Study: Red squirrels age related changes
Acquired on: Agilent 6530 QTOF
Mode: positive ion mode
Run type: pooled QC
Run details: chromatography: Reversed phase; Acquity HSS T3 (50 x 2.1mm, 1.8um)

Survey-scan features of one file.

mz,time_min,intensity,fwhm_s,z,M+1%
318.681,23.31,2.6e3,4,-,-
839.562,23.31,2.4e3,11,-,-
390.267,23.31,2.4e3,3,-,-
630.368,23.32,6.2e3,4,-,-
401.342,23.33,7.5e3,4,1,35
687.552,23.33,6.9e3,9,1,55
553.411,23.33,5.1e3,4,1,46
818.587,23.33,4.3e3,5,1,55
907.772,23.33,4.1e3,10,-,-
126.986,23.33,3.7e3,9,-,-
407.316,23.33,3.1e3,4,-,-
794.535,23.33,2.7e3,5,1,46
631.384,23.34,2.5e3,4,-,-
192.117,23.35,1.0e4,3,2,30
313.254,23.35,3.5e3,3,-,-
144.970,23.35,2.7e3,11,-,-
628.433,23.35,4.2e3,3,1,44
352.255,23.35,3.1e3,3,-,-
708.468,23.35,2.4e3,3,2,85
686.449,23.36,3.9e3,4,2,78
322.704,23.36,2.6e3,4,-,-
606.450,23.37,1.0e4,4,1,41
664.440,23.37,5.8e3,3,2,73
340.252,23.37,3.8e3,3,-,-
427.764,23.37,2.9e3,7,-,-
661.957,23.37,2.8e3,3,2,69
683.970,23.37,2.5e3,3,2,55
642.423,23.38,7.7e3,3,2,72
315.244,23.38,7.0e3,3,2,46
289.253,23.38,6.0e3,4,-,-
639.945,23.38,3.4e3,4,2,75
437.270,23.38,3.0e3,6,-,-
826.589,23.38,2.8e3,5,1,51
802.595,23.39,1.4e4,4,1,54
816.576,23.39,1.1e4,5,1,51
620.412,23.39,8.9e3,3,2,62
680.520,23.39,3.5e3,3,-,-
617.930,23.39,3.4e3,3,2,77
420.775,23.39,3.1e3,4,-,-
594.450,23.39,2.7e3,4,-,-
548.819,23.39,2.5e3,3,-,-
271.262,23.40,1.2e4,3,1,26
598.398,23.40,9.4e3,4,2,62
673.535,23.40,6.6e3,3,-,-
293.245,23.40,5.1e3,4,-,-
595.918,23.40,3.8e3,3,2,78
517.338,23.40,3.1e3,2,-,-
789.609,23.40,2.9e3,5,-,-
576.385,23.40,9.7e3,3,2,58
196.136,23.40,8.1e3,4,2,29
310.750,23.40,7.3e3,3,2,47
772.548,23.40,5.6e3,4,1,45
369.350,23.40,5.4e3,13,1,36
798.564,23.40,4.6e3,13,1,47
425.363,23.40,4.1e3,4,2,49
573.904,23.40,3.4e3,4,2,69
554.371,23.41,8.3e3,4,2,50
719.567,23.41,3.3e3,5,1,45
577.403,23.41,2.3e3,3,-,-
585.377,23.42,4.7e3,3,1,38
551.892,23.42,3.0e3,4,2,92
532.358,23.43,7.6e3,4,2,57
529.880,23.43,3.5e3,3,2,63
734.894,23.43,3.3e3,4,2,77
726.910,23.43,2.7e3,3,-,-
997.700,23.43,2.3e3,3,1,54
510.348,23.44,7.1e3,3,2,64
419.316,23.44,6.1e3,10,1,40
143.031,23.44,5.0e3,47,-,-
507.867,23.44,3.4e3,3,2,60
820.549,23.44,2.6e3,6,-,-
727.421,23.44,2.4e3,3,-,-
488.333,23.45,7.1e3,3,2,55
485.853,23.45,3.4e3,3,2,77
864.573,23.45,3.2e3,5,-,-
447.345,23.45,3.2e3,3,-,-
466.322,23.45,6.0e3,3,2,51
687.553,23.45,3.7e3,4,-,-
842.588,23.45,3.3e3,20,1,65
463.844,23.45,2.7e3,3,-,-
673.564,23.45,2.7e3,5,-,-
899.704,23.45,2.5e3,4,-,-
444.309,23.46,4.2e3,3,2,65
577.423,23.46,2.3e3,4,-,-
571.399,23.47,6.2e3,3,1,36
821.590,23.47,4.2e3,2,-,-
540.820,23.47,3.6e3,4,-,-
822.578,23.47,3.2e3,3,-,-
777.572,23.48,3.7e3,4,1,56
733.545,23.48,2.9e3,5,-,-
661.528,23.49,5.6e3,4,1,47
319.261,23.50,7.7e3,4,1,22
464.385,23.50,5.6e3,3,2,64
733.541,23.50,3.6e3,5,1,66
265.252,23.50,2.8e3,3,-,-
718.503,23.50,5.6e3,3,1,42
689.524,23.50,3.9e3,3,-,-
817.584,23.50,2.9e3,2,-,-
616.432,23.51,4.3e3,6,-,-
645.490,23.51,4.0e3,3,1,41
800.579,23.52,4.7e3,6,-,-
741.552,23.53,9.3e3,4,1,51
369.276,23.53,7.7e3,3,-,-
347.294,23.53,5.9e3,3,-,-
390.255,23.53,3.8e3,3,2,60
601.466,23.53,3.7e3,4,1,49
139.984,23.53,3.2e3,41,-,-
364.319,23.53,2.3e3,3,-,-
557.444,23.54,4.0e3,4,1,36
763.537,23.54,4.0e3,3,1,51
818.590,23.55,4.9e3,5,1,56
615.429,23.55,4.6e3,3,-,-
513.413,23.55,3.4e3,4,1,36
675.525,23.55,2.9e3,4,-,-
569.390,23.55,3.2e3,3,-,-
433.333,23.55,2.3e3,10,-,-
141.960,23.56,1.4e4,41,-,-
597.420,23.56,2.3e3,7,1,51
585.382,23.57,5.7e3,3,1,44
608.464,23.57,5.5e3,4,1,48
673.576,23.57,3.4e3,14,-,-
425.358,23.57,3.0e3,3,-,-
630.448,23.57,2.8e3,5,-,-
469.381,23.57,2.6e3,5,-,-
736.539,23.57,2.3e3,6,-,-
455.315,23.58,8.4e3,9,1,34
167.010,23.58,5.2e3,27,-,-
908.774,23.58,3.8e3,16,1,56
110.009,23.58,2.9e3,40,-,-
599.457,23.58,2.4e3,7,-,-
421.326,23.59,4.8e3,4,-,-
113.976,23.59,4.1e3,40,-,-
773.654,23.59,3.6e3,8,-,-
167.069,23.59,2.7e3,30,-,-
802.601,23.60,5.7e3,6,-,-
479.372,23.60,3.4e3,6,1,33
717.555,23.60,3.2e3,7,1,66
804.607,23.60,2.8e3,5,-,-
420.770,23.60,2.6e3,5,-,-
101.965,23.60,8.1e3,41,-,-
824.576,23.60,5.6e3,8,1,55
707.568,23.60,4.2e3,4,-,-
826.591,23.60,3.5e3,16,-,-
912.602,23.60,3.3e3,4,1,63
723.505,23.60,3.2e3,5,-,-
947.729,23.61,6.8e3,3,1,66
116.986,23.61,6.3e3,31,-,-
907.772,23.61,5.9e3,14,-,-
756.558,23.61,4.3e3,4,1,63
271.680,23.61,2.6e3,3,2,40
579.439,23.62,6.1e3,12,1,45
849.690,23.62,6.0e3,13,-,-
176.953,23.62,4.4e3,24,-,-
655.489,23.62,3.6e3,7,1,50
158.999,23.62,2.9e3,54,-,-
729.547,23.62,2.4e3,6,1,50
842.594,23.62,2.4e3,9,1,61
595.420,23.63,3.2e3,5,1,42
567.371,23.64,8.7e3,5,1,41
126.986,23.64,4.9e3,30,-,-
182.630,23.64,4.1e3,4,-,-
385.344,23.64,3.0e3,3,-,-
129.978,23.64,2.5e3,54,-,-
323.291,23.65,6.3e3,4,-,-
181.124,23.65,5.9e3,3,-,-
362.340,23.65,4.1e3,3,-,-
772.552,23.65,3.4e3,5,-,-
185.110,23.65,3.2e3,21,-,-
846.561,23.65,2.4e3,3,-,-
340.357,23.65,3.3e3,3,-,-
694.511,23.65,2.7e3,5,-,-
393.301,23.65,2.4e3,4,-,-
357.249,23.66,1.4e4,5,2,48
705.554,23.66,1.0e4,3,1,47
386.749,23.66,3.8e3,5,2,50
794.531,23.66,3.7e3,5,1,60
864.573,23.66,3.6e3,6,1,45
796.548,23.66,2.9e3,8,1,58
451.286,23.67,1.1e4,3,1,33
727.536,23.67,6.6e3,3,1,51
351.258,23.67,5.2e3,5,-,-
748.544,23.67,4.1e3,5,-,-
410.257,23.67,3.9e3,3,-,-
392.283,23.67,3.9e3,3,-,-
372.253,23.67,3.3e3,4,2,48
770.513,23.67,3.0e3,3,-,-
196.645,23.67,2.8e3,3,-,-
138.972,23.68,4.4e3,56,-,-
551.375,23.68,4.2e3,4,-,-
185.988,23.68,4.2e3,31,-,-
147.953,23.68,3.9e3,41,-,-
748.551,23.68,3.4e3,4,-,-
366.237,23.68,2.9e3,4,2,51
122.977,23.68,2.9e3,30,-,-
92.967,23.68,2.5e3,30,-,-
749.537,23.68,2.5e3,4,-,-
479.361,23.68,2.4e3,3,-,-
773.656,23.69,3.1e3,6,-,-
747.536,23.69,2.7e3,7,-,-
187.983,23.69,2.6e3,30,-,-
290.928,23.69,2.5e3,38,-,-
756.543,23.69,2.5e3,5,-,-
272.947,23.69,2.4e3,14,-,-
182.969,23.70,7.7e3,55,-,-
566.419,23.70,3.6e3,3,-,-
146.958,23.70,2.4e3,24,-,-
550.415,23.70,2.4e3,3,-,-
323.710,23.71,1.2e4,3,2,37
850.693,23.71,4.1e3,12,-,-
517.392,23.71,3.9e3,5,-,-
388.354,23.71,3.5e3,3,-,-
366.371,23.71,2.5e3,4,-,-
173.961,23.72,9.0e3,67,-,-
98.962,23.72,3.8e3,40,-,-
188.979,23.72,3.7e3,30,-,-
142.990,23.73,7.6e3,40,-,-
740.560,23.73,7.2e3,4,-,-
743.575,23.73,4.6e3,3,-,-
437.358,23.73,3.9e3,3,-,-
127.957,23.74,1.1e4,56,-,-
581.453,23.74,5.9e3,12,1,42
97.968,23.74,2.9e3,41,-,-
718.577,23.74,2.4e3,4,-,-
144.970,23.75,3.2e3,22,-,-
739.525,23.75,2.5e3,5,-,-
750.527,23.75,1.0e4,3,1,49
728.527,23.75,8.5e3,4,1,62
720.526,23.75,5.6e3,3,-,-
378.247,23.75,4.0e3,4,-,-
791.532,23.75,3.6e3,5,1,69
608.997,23.75,3.4e3,70,-,-
379.244,23.76,1.1e4,4,2,51
820.548,23.76,5.1e3,6,1,55
846.560,23.76,4.4e3,9,1,60
825.574,23.76,2.9e3,7,-,-
375.742,23.76,2.9e3,4,-,-
144.065,23.76,2.8e3,10,-,-
786.512,23.76,2.4e3,4,1,53
862.566,23.76,2.3e3,3,1,82
848.575,23.77,4.7e3,14,-,-
408.748,23.78,1.2e4,4,2,57
822.561,23.78,7.9e3,10,1,55
492.409,23.78,5.0e3,4,1,37
475.380,23.78,5.0e3,2,1,29
971.738,23.78,4.6e3,3,1,61
520.437,23.78,3.4e3,5,-,-
613.251,23.78,3.1e3,6,1,50
500.328,23.78,2.4e3,4,-,-
798.554,23.79,6.5e3,8,1,44
884.606,23.79,5.3e3,4,1,53
858.484,23.79,4.3e3,7,1,62
613.245,23.79,3.8e3,5,1,40
803.525,23.79,3.4e3,5,-,-
765.547,23.79,3.4e3,6,-,-
766.544,23.79,3.2e3,8,1,66
417.734,23.79,2.8e3,5,2,39
406.760,23.80,6.3e3,4,2,53
159.982,23.80,6.2e3,44,-,-
868.512,23.80,3.2e3,8,-,-
869.503,23.80,2.5e3,6,-,-
380.268,23.80,1.0e4,3,2,44
625.413,23.80,9.5e3,3,1,41
169.984,23.80,7.2e3,42,-,-
133.930,23.80,4.0e3,24,-,-
731.566,23.80,3.5e3,5,-,-
409.763,23.80,3.4e3,3,-,-
64.016,23.80,2.8e3,22,-,-
864.556,23.80,2.5e3,6,-,-
214.988,23.81,3.6e3,60,-,-
657.503,23.81,3.4e3,7,1,51
599.428,23.82,9.3e3,4,-,-
174.958,23.82,7.5e3,30,-,-
738.547,23.82,6.0e3,5,1,66
205.987,23.82,3.7e3,43,-,-
849.688,23.83,7.3e3,5,1,61
677.554,23.83,3.8e3,4,-,-
155.003,23.83,3.1e3,40,-,-
135.926,23.83,2.8e3,24,-,-
700.533,23.83,2.8e3,6,-,-
753.547,23.83,2.5e3,3,-,-
699.540,23.84,3.6e3,4,-,-
773.653,23.84,2.7e3,8,-,-
396.747,23.85,3.7e3,7,-,-
393.757,23.85,5.7e3,4,2,60
773.515,23.85,4.6e3,3,-,-
714.540,23.85,3.4e3,6,-,-
766.532,23.85,2.5e3,5,-,-
760.535,23.85,2.4e3,5,-,-
757.538,23.85,2.4e3,5,-,-
741.550,23.86,1.3e4,3,-,-
559.396,23.86,1.1e4,4,2,73
755.027,23.86,7.0e3,4,1,40
708.530,23.86,6.9e3,3,2,74
769.508,23.86,6.8e3,3,1,61
784.509,23.86,6.8e3,3,1,63
568.381,23.86,5.5e3,2,-,-
373.244,23.86,5.0e3,5,2,49
762.559,23.86,4.8e3,4,-,-
394.756,23.86,3.5e3,4,2,45
763.534,23.86,3.4e3,3,-,-
791.498,23.86,3.3e3,3,-,-
413.268,23.86,3.2e3,4,-,-
844.509,23.86,3.2e3,5,1,51
379.259,23.86,3.1e3,3,-,-
834.491,23.86,2.8e3,5,1,60
717.524,23.86,2.8e3,2,2,86
567.379,23.86,2.8e3,2,-,-
772.513,23.86,2.7e3,3,-,-
786.524,23.86,2.6e3,8,-,-
744.025,23.86,2.5e3,3,-,-
625.905,23.86,2.5e3,2,-,-
788.521,23.86,2.5e3,8,-,-
481.369,23.87,1.3e4,3,1,29
850.539,23.87,1.0e4,3,1,63
762.552,23.87,4.2e3,5,-,-
749.551,23.87,3.3e3,5,-,-
453.337,23.87,2.3e3,4,-,-
459.387,23.88,2.8e3,3,-,-
169.124,23.89,4.1e3,3,-,-
637.956,23.89,3.8e3,2,-,-
488.317,23.89,3.5e3,2,-,-
727.574,23.90,1.4e4,2,-,-
189.638,23.90,1.0e4,3,2,28
800.575,23.90,7.7e3,2,-,-
676.534,23.90,3.4e3,4,-,-
750.554,23.90,2.9e3,7,1,54
425.341,23.90,2.8e3,3,-,-
566.877,23.90,1.4e4,3,-,-
322.679,23.90,1.1e4,4,2,46
585.359,23.90,1.0e4,3,1,34
649.328,23.90,1.0e4,4,1,38
442.322,23.90,9.0e3,3,2,61
631.355,23.90,8.4e3,3,-,-
313.692,23.90,6.4e3,3,2,40
323.678,23.90,5.5e3,3,-,-
74.097,23.90,5.2e3,4,-,-
434.142,23.90,4.8e3,3,1,34
910.650,23.90,4.6e3,2,2,102
299.296,23.90,3.3e3,2,-,-
524.371,23.90,3.2e3,21,-,-
343.192,23.90,3.1e3,3,2,49
321.678,23.90,3.1e3,3,-,-
943.137,23.90,2.8e3,3,1,80
608.463,23.90,2.7e3,6,-,-
647.327,23.90,2.7e3,4,-,-
682.481,23.90,2.6e3,3,-,-
575.362,23.91,9.8e3,3,2,70
578.449,23.91,8.9e3,3,1,38
847.561,23.91,5.1e3,3,2,90
688.332,23.91,4.7e3,3,1,53
576.861,23.91,4.4e3,4,1,38
968.141,23.91,3.1e3,2,2,81
574.369,23.91,3.0e3,3,2,55
956.146,23.91,2.9e3,3,2,104
861.073,23.91,2.8e3,2,2,137
960.142,23.92,3.6e3,3,2,132
674.348,23.92,2.8e3,5,1,42
434.324,23.92,2.6e3,4,2,60
833.567,23.93,1.2e4,3,1,40
835.060,23.93,3.0e3,3,-,-
590.472,23.93,2.7e3,4,-,-
568.864,23.93,2.3e3,3,-,-
826.064,23.94,8.6e3,2,1,35
827.544,23.94,8.4e3,11,-,-
672.337,23.94,6.5e3,4,1,49
952.150,23.94,5.8e3,4,2,120
313.688,23.94,4.8e3,4,-,-
567.869,23.94,4.7e3,5,-,-
557.393,23.94,4.7e3,4,-,-
626.331,23.94,4.6e3,4,-,-
631.345,23.94,4.4e3,3,1,47
562.450,23.94,3.8e3,4,1,47
915.141,23.94,3.1e3,3,2,131
558.380,23.95,1.4e4,5,2,64
559.874,23.95,4.8e3,4,-,-
560.367,23.95,4.5e3,4,1,46
386.122,23.95,2.4e3,5,-,-
633.334,23.95,1.1e4,4,1,31
940.152,23.95,1.1e4,4,2,140
314.681,23.95,7.5e3,5,2,41
550.880,23.95,7.0e3,3,-,-
615.358,23.95,6.6e3,5,1,37
948.142,23.95,4.1e3,4,2,114
315.680,23.95,3.8e3,4,-,-
305.695,23.95,3.5e3,4,2,33
792.556,23.95,2.3e3,4,1,67
752.522,23.96,1.0e4,7,1,44
674.953,23.97,1.1e4,4,2,91
764.523,23.98,7.8e3,4,1,56
682.950,23.98,5.7e3,4,2,94
726.544,23.98,5.4e3,5,-,-
500.315,23.99,6.7e3,4,1,26
715.573,23.99,5.6e3,6,1,50
337.167,23.99,4.3e3,7,-,-
865.510,23.99,3.0e3,5,-,-
418.742,24.00,1.3e4,5,2,51
808.519,24.00,7.1e3,4,2,89
502.331,24.00,6.7e3,5,1,29
738.514,24.00,6.0e3,5,1,54
417.742,24.00,3.9e3,5,2,66
